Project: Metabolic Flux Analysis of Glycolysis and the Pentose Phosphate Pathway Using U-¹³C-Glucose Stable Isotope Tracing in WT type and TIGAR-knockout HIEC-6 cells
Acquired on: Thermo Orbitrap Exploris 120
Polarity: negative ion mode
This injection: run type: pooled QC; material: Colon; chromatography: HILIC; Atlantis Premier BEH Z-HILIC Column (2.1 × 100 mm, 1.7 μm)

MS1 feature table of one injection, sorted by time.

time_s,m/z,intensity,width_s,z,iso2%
58,285.0051,3.7e4,4,-,-
58,293.9881,3.1e4,5,-,-
58,279.0808,4.5e4,12,-,-
58,164.0354,3.4e4,5,-,-
59,150.9889,5.5e4,4,-,-
60,232.9247,3.8e4,60,-,-
60,175.0975,3.3e4,10,-,-
60,254.9608,2.3e4,32,-,-
60,158.0822,1.3e5,9,-,-
60,301.1206,6.4e4,18,-,-
60,168.9988,3.5e4,5,-,-
60,249.0628,2.5e4,5,-,-
61,209.8227,4.6e4,60,-,-
61,173.8823,2.3e4,13,-,-
62,165.8373,1.6e5,46,-,-
62,190.8592,1.1e5,29,-,-
62,187.8748,2.6e4,60,-,-
62,178.9837,2.6e4,69,-,-
62,157.0870,2.4e5,12,1,-
62,163.8403,1.6e5,47,-,-
62,192.8563,7.4e4,42,-,-
62,171.8853,5.9e4,29,-,-
62,153.9817,3.0e4,3,-,-
63,391.0046,1.0e5,8,1,-
63,167.8342,5.9e4,31,-,-
63,173.1184,4.9e4,10,-,-
63,227.9972,3.2e4,3,-,-
63,258.0075,3.2e4,8,-,-
63,217.8782,2.8e4,45,-,-
63,214.1449,4.0e4,8,-,-
63,212.0024,3.7e4,3,-,-
64,237.9164,5.3e4,51,-,-
64,272.8831,6.3e4,35,-,-
64,385.9747,6.2e4,91,-,-
64,162.0770,5.6e4,3,-,-
64,317.8901,3.2e4,12,-,-
64,277.9576,2.9e4,4,-,-
65,217.8540,1.2e5,8,-,-
65,303.0251,1.0e5,5,1,-
65,369.0538,7.4e4,6,1,-
